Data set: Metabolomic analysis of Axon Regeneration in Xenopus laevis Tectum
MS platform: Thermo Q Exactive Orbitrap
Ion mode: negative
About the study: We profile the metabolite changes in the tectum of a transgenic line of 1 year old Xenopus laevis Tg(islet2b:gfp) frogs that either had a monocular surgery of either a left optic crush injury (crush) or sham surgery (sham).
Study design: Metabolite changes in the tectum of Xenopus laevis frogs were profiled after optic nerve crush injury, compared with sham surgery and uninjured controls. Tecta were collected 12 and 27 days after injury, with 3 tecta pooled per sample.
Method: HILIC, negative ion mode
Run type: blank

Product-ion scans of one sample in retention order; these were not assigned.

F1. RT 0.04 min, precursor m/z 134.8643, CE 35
134.8642  100.0 | 108.0662  4.2 | 84.0090  3.8 | 55.0399  3.1

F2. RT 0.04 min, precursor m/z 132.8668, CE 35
132.8668  100.0 | 91.8755  6.3 | 113.9493  4.0 | 100.0386  4.0 | 62.0526  3.8

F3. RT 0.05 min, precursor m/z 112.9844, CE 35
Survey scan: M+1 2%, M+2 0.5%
68.9944  100.0 | 112.9844  5.2

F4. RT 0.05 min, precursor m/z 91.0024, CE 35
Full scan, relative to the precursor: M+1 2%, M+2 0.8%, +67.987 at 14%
87.7237  100.0 | 87.7200  82.8 | 81.1473  82.8 | 57.4543  71.7 | 60.0713  66.1 | 64.5023  60.9 | 53.3976  53.7 | 51.4321  53.2

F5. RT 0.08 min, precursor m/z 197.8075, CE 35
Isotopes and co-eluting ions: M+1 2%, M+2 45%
162.8383  100.0 | 197.8074  71.5 | 160.8412  30.7 | 91.8765  5.5 | 158.9264  3.2

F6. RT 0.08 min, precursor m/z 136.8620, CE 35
136.8619  100.0 | 131.1000  14.0 | 54.9588  12.5 | 63.9619  12.1 | 71.0995  11.7

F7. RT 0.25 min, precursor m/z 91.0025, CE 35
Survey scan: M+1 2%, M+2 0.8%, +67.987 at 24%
87.7265  100.0 | 87.7309  71.1 | 85.5475  65.3 | 54.9566  63.2 | 62.1103  57.4 | 70.5889  51.1 | 65.6168  47.7

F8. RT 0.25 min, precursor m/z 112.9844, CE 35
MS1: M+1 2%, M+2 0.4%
68.9944  100.0 | 112.9844  7.4

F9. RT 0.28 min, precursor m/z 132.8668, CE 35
132.8667  100.0

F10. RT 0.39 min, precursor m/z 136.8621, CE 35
136.8618  100.0 | 91.8765  0.9 | 81.0573  0.6 | 54.9652  0.6 | 94.0150  0.6 | 110.1281  0.6 | 62.0513  0.6 | 74.0224  0.5 | 103.0424  0.5

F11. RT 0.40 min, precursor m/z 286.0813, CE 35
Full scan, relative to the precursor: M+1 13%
112.9844  100.0 | 68.9944  95.2

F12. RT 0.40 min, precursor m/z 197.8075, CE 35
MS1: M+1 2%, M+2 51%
162.8382  100.0 | 197.8073  52.4 | 160.8412  34.9

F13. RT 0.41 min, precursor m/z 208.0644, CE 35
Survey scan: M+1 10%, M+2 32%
172.0872  100.0 | 173.0906  9.9 | 156.0558  8.7 | 118.9916  7.0 | 159.8593  6.3 | 81.9776  4.7 | 183.7787  4.5 | 157.8622  4.3 | 87.0016  4.1 | 57.0142  3.9 | 51.0586  3.4

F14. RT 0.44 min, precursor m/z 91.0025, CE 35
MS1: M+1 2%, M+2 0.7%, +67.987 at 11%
87.7218  100.0 | 62.1521  39.1 | 71.9574  32.0 | 70.6361  30.3 | 63.7234  30.0 | 68.7909  28.6 | 58.5522  27.6 | 59.4855  26.6 | 52.0240  25.9 | 52.3304  23.8 | 53.8951  23.5

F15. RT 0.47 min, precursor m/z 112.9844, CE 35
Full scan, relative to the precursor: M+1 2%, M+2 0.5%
68.9944  100.0 | 112.9844  6.6

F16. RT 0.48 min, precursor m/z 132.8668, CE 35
132.8668  100.0

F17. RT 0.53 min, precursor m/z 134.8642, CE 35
134.8642  100.0

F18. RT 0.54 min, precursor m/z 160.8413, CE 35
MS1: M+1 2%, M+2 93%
160.8411  100.0 | 91.8749  40.1 | 62.0641  27.7 | 54.9640  26.1 | 104.8924  25.7 | 93.9683  25.6 | 62.0658  23.4 | 71.0591  20.0

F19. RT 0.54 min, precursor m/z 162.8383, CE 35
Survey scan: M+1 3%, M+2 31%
118.9915  100.0 | 162.8383  32.3 | 91.8755  12.5 | 138.0040  7.5 | 68.9736  7.2 | 61.9798  6.7 | 158.9768  6.6 | 62.0422  6.0

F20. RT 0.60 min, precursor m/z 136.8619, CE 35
136.8618  100.0 | 94.0076  1.2 | 54.9553  0.7 | 54.9491  0.7 | 56.0119  0.7 | 54.9581  0.5

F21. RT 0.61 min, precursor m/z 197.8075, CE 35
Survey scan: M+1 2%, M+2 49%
162.8383  100.0 | 197.8074  65.2 | 160.8412  36.4

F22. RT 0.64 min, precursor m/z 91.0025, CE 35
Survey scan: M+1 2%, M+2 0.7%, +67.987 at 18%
87.7225  100.0 | 70.7745  94.0 | 67.0481  86.3 | 65.3522  84.1 | 53.5536  83.7 | 54.8818  78.0 | 63.3600  76.9 | 58.7174  76.3 | 50.8435  71.4

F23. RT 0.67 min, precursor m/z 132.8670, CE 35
132.8668  100.0

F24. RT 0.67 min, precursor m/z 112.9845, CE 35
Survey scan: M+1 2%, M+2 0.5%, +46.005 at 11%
68.9944  100.0 | 112.9844  6.7

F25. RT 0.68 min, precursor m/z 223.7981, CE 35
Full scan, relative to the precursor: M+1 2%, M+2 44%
123.9009  100.0 | 125.8988  98.5 | 223.7980  70.0 | 91.8753  6.9

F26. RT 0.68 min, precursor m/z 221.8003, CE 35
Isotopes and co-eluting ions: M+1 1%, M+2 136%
123.9010  100.0 | 221.8002  27.5

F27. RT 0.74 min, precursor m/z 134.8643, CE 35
134.8643  100.0 | 87.7257  6.9 | 87.7231  3.8 | 131.1920  2.9 | 110.2782  2.8 | 108.5475  2.8 | 131.1714  2.7 | 94.5922  2.7 | 70.6925  2.5 | 73.7195  2.5 | 131.3477  2.5 | 79.9508  2.4 | 119.4154  2.4 | 131.2301  2.4

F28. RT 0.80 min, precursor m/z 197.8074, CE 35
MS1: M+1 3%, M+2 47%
162.8383  100.0 | 197.8074  85.1 | 160.8412  36.8

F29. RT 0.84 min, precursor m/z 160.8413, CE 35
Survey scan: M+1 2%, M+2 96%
160.8412  100.0 | 91.8751  3.0 | 154.9761  2.0 | 62.0439  1.8

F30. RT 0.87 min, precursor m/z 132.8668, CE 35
132.8667  100.0 | 87.7246  5.3 | 87.7272  4.7 | 131.2096  3.4 | 110.2602  3.2 | 80.8871  3.0 | 109.4503  2.9 | 110.2494  2.9 | 82.4690  2.7 | 53.8270  2.5 | 54.8639  2.5 | 60.6201  2.4 | 62.1425  2.4 | 62.0691  2.2

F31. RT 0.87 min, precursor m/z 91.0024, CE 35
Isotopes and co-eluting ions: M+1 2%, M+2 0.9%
81.0165  100.0 | 81.0118  95.9 | 62.0869  95.3 | 67.0777  87.5

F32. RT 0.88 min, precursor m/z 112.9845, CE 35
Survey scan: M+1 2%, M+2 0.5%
68.9944  100.0 | 112.9845  6.8

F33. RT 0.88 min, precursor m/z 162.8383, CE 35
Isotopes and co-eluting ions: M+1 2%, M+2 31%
162.8382  100.0 | 118.9914  60.6 | 91.8762  13.6 | 90.0167  9.9 | 158.8877  8.6 | 103.9687  8.2 | 74.8877  7.9 | 141.1436  7.8 | 130.9775  7.7

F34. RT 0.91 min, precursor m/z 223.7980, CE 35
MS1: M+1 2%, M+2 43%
123.9009  100.0 | 125.8987  79.8 | 223.7979  70.0 | 91.8761  5.9

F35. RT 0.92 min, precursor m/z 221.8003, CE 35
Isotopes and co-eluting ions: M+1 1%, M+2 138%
123.9010  100.0 | 221.8002  25.9

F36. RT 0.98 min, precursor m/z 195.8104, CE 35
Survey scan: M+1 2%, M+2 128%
160.8412  100.0 | 195.8103  58.9

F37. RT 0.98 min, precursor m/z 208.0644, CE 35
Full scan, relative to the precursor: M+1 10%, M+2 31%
172.0872  100.0 | 156.0558  13.8 | 159.8591  11.8 | 173.0904  11.2 | 91.8767  3.3 | 163.8460  3.2 | 118.9916  3.2

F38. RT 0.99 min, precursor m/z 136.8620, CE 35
136.8618  100.0 | 91.8755  1.3 | 54.9744  0.9 | 54.9718  0.8 | 93.9783  0.8 | 62.0733  0.7 | 61.0262  0.6

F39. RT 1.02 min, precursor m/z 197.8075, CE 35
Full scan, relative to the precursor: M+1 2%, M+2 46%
162.8382  100.0 | 197.8073  75.5 | 160.8412  33.8

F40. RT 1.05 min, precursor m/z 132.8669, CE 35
132.8668  100.0 | 87.7201  1.2 | 83.9167  0.6 | 79.8897  0.5

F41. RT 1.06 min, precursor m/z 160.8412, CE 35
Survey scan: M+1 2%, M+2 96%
160.8412  100.0 | 91.8764  6.4 | 125.8983  5.9 | 55.0386  4.8 | 62.0686  4.8 | 158.1802  4.4 | 158.8298  4.3 | 80.0061  4.2 | 88.8642  4.2 | 64.0381  4.0 | 62.0903  3.9

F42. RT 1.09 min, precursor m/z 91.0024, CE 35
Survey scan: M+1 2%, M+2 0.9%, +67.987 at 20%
87.7221  100.0 | 87.7195  88.3 | 70.6113  46.0 | 85.9424  44.8 | 62.0730  44.8 | 57.5432  41.8 | 82.1447  40.7 | 54.9795  38.6 | 67.6865  38.5 | 70.4028  38.1 | 53.4840  35.2 | 52.8347  32.8 | 50.5200  31.8

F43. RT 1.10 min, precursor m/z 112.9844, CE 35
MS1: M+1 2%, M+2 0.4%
68.9944  100.0 | 112.9844  5.0

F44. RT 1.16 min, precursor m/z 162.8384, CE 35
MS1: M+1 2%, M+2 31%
162.8382  100.0 | 118.9915  8.2 | 62.0082  2.4 | 90.0031  1.8 | 54.9621  0.8 | 158.9774  0.8 | 110.1469  0.7 | 54.9412  0.7 | 58.0356  0.7 | 63.9988  0.6 | 51.0625  0.5

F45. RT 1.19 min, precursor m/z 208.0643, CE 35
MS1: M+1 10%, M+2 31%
172.0872  100.0 | 156.0557  12.1 | 173.0907  8.4 | 159.8591  7.1 | 91.8755  3.8

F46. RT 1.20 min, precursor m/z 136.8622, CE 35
136.8618  100.0 | 81.0631  1.0 | 127.1170  0.9 | 93.9765  0.9 | 127.0314  0.8 | 75.9454  0.7 | 54.9667  0.7 | 55.0504  0.7 | 65.0874  0.7

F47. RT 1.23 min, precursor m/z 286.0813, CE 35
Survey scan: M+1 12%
112.9845  100.0 | 68.9944  59.7

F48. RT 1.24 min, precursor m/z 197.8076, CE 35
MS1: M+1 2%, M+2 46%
162.8382  100.0 | 197.8074  68.9 | 160.8412  32.6

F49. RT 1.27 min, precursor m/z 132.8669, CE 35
132.8668  100.0 | 91.8756  3.9 | 114.1087  2.5 | 75.0600  2.5 | 75.8773  2.4 | 93.9708  2.4 | 93.9749  2.4 | 111.0280  2.3

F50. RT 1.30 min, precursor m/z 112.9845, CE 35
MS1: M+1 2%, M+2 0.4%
68.9944  100.0 | 112.9844  6.2

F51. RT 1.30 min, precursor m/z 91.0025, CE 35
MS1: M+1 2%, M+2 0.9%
62.0532  100.0 | 70.6021  90.3 | 81.6145  88.1 | 61.5621  80.9 | 89.1409  75.2 | 70.2736  74.2 | 81.0999  71.2 | 83.2333  69.5 | 51.8931  68.1 | 51.6702  65.9

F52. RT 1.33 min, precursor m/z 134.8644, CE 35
134.8642  100.0 | 65.9202  3.1 | 55.0756  2.9 | 78.9309  2.8

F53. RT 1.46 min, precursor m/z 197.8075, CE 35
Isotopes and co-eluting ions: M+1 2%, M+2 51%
162.8383  100.0 | 197.8075  67.9 | 160.8413  42.0

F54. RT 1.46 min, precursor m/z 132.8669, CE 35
132.8669  100.0 | 81.0487  4.9 | 66.0680  4.3 | 86.9316  4.2 | 91.8763  4.0

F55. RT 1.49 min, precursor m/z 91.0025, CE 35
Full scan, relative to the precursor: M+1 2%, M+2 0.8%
87.7190  100.0 | 88.2379  52.1 | 72.1048  50.3 | 87.7227  50.3 | 54.3884  46.2 | 70.6928  43.8 | 65.8606  43.5 | 61.1736  43.5 | 54.9739  42.1 | 50.3291  39.3 | 68.2843  39.2 | 51.2494  37.3 | 62.6724  34.8

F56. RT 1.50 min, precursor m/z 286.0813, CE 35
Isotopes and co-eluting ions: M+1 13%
112.9844  100.0 | 68.9944  60.2

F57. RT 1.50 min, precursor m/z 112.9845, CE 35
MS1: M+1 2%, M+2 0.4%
68.9944  100.0 | 112.9844  6.5

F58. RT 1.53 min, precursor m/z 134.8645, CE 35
134.8643  100.0

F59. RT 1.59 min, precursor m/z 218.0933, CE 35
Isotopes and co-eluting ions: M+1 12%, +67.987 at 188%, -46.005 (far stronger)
172.0872  100.0 | 156.0559  10.9 | 173.0905  7.5 | 160.8414  4.4

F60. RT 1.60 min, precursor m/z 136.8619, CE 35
136.8619  100.0 | 87.7149  2.1 | 91.8764  1.3 | 87.7175  1.2 | 94.1528  1.0 | 54.9528  0.9

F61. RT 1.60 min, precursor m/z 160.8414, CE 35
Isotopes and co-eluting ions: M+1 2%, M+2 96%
160.8412  100.0 | 159.0703  2.0 | 93.9711  1.8 | 81.0474  1.7 | 94.9641  1.5 | 81.0546  1.5 | 94.1064  1.4 | 94.0294  1.4 | 154.1043  1.4

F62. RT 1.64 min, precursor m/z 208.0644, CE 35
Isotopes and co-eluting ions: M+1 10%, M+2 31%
172.0873  100.0 | 156.0559  17.9 | 173.0905  6.2 | 118.9914  5.8 | 159.8591  5.5 | 157.8620  4.3 | 91.8765  4.2 | 162.8382  4.0

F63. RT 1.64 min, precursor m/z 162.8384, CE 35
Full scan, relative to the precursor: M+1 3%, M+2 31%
162.8383  100.0 | 118.9914  46.1 | 62.0082  7.7 | 91.8747  6.0 | 91.8771  4.5 | 81.0770  3.7 | 107.0839  3.7 | 148.1275  3.5

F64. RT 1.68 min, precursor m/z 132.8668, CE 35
132.8668  100.0

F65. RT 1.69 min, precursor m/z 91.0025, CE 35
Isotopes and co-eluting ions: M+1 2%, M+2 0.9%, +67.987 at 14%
80.9326  100.0 | 62.0652  98.8 | 81.0522  94.6 | 67.0611  91.8 | 54.9797  85.9 | 59.9950  84.8 | 51.9526  82.3 | 61.9806  75.2

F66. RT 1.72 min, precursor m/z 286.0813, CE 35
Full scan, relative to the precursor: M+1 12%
112.9844  100.0 | 68.9944  74.0

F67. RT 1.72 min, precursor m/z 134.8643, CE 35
134.8642  100.0

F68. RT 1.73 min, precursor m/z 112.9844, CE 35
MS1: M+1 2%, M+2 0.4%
68.9944  100.0 | 112.9845  6.1

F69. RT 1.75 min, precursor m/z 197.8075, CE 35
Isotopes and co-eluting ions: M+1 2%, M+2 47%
162.8382  100.0 | 197.8073  69.9 | 160.8412  34.6

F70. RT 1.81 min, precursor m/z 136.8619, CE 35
136.8618  100.0 | 91.8762  0.7

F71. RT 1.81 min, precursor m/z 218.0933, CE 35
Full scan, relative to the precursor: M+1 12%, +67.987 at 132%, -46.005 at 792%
172.0872  100.0 | 156.0559  26.1 | 173.0907  7.8 | 160.8412  3.3

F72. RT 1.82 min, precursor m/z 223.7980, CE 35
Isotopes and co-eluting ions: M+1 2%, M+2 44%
123.9010  100.0 | 125.8988  87.4 | 223.7980  61.2 | 91.8756  8.3 | 81.0694  4.3 | 62.0851  3.7 | 70.0593  3.5 | 169.1710  3.3 | 195.8007  3.3 | 54.9336  3.1

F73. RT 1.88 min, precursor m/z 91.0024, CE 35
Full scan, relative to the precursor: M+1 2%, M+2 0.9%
87.7185  100.0 | 87.7160  37.8 | 73.8411  32.1 | 70.6689  30.6 | 70.5768  28.4 | 62.1073  26.7 | 62.2824  25.6 | 53.2455  22.4 | 56.4071  22.3 | 50.5145  20.9

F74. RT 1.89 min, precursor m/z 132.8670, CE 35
132.8668  100.0 | 91.8759  2.8 | 62.0577  2.1 | 93.8683  1.8 | 130.0831  1.7 | 54.9907  1.7 | 104.1087  1.7 | 78.0187  1.5

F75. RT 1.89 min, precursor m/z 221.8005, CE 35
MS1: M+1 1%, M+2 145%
123.9009  100.0 | 221.8002  27.6 | 91.8749  11.5 | 131.0156  9.1 | 93.9907  7.9 | 91.8772  7.7 | 159.1379  7.2 | 62.0639  7.0 | 112.9462  7.0 | 168.8465  6.9 | 120.9554  6.8 | 159.1558  6.6 | 119.1414  6.5 | 93.8705  6.5

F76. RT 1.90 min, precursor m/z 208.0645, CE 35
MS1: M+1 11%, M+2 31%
172.0872  100.0 | 156.0557  15.9 | 173.0905  7.5 | 118.9913  6.2 | 131.1356  3.7 | 110.0846  3.6 | 158.9032  3.5 | 196.1925  3.2

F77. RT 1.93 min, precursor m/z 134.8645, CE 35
134.8644  100.0 | 130.9044  3.7 | 93.9162  3.1 | 94.1204  2.8 | 93.9750  2.8 | 80.0849  2.7 | 94.0364  2.6 | 105.0779  2.4

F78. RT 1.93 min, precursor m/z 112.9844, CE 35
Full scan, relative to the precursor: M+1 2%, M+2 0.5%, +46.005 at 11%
68.9944  100.0 | 112.9844  6.9

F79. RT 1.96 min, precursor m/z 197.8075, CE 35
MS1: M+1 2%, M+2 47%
162.8383  100.0 | 197.8074  76.9 | 160.8412  38.8

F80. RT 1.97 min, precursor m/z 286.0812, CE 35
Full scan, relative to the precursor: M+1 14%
112.9844  100.0 | 68.9944  69.2

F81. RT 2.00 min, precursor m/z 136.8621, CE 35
136.8618  100.0 | 87.7163  14.6 | 91.8757  12.3 | 131.5920  8.7 | 81.1737  8.3 | 127.4808  8.1 | 106.3868  8.0 | 62.8389  7.6 | 124.4025  7.6 | 107.6484  7.5 | 87.7110  7.4 | 129.7439  7.3 | 71.2142  7.0 | 91.1704  6.7

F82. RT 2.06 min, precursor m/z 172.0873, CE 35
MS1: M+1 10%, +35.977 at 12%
172.0872  100.0 | 156.0558  57.0 | 157.0589  5.8 | 131.0603  2.0

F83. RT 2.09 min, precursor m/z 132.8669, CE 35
132.8668  100.0 | 94.0329  4.1 | 91.8759  3.9 | 54.9450  3.5 | 62.0577  3.3 | 105.0984  3.0 | 80.0661  3.0 | 103.0837  2.9 | 78.0802  2.9 | 69.9360  2.5

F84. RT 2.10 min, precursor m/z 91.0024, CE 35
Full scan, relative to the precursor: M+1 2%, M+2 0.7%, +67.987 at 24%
62.0557  100.0 | 81.0778  99.6 | 80.9215  85.7 | 51.8975  84.5 | 62.0672  79.8 | 76.9138  73.4 | 50.9941  66.8

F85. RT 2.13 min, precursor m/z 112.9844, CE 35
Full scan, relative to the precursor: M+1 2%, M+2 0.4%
68.9944  100.0 | 112.9845  7.6

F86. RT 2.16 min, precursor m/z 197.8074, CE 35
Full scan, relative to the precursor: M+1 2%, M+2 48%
162.8383  100.0 | 197.8074  68.9 | 160.8412  37.3

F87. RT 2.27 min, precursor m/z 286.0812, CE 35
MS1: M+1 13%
112.9844  100.0 | 68.9944  32.5

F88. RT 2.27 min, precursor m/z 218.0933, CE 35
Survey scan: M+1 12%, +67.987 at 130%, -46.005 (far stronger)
172.0872  100.0 | 156.0559  31.9 | 173.0905  6.7 | 160.8414  5.8

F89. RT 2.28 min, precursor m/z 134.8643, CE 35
134.8643  100.0 | 81.0438  1.4 | 62.0630  1.2 | 93.9395  1.2 | 101.9496  1.2 | 91.8751  1.1

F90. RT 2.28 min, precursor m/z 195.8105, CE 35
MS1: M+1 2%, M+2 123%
160.8412  100.0 | 195.8103  55.7

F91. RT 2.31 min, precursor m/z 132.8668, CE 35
132.8667  100.0
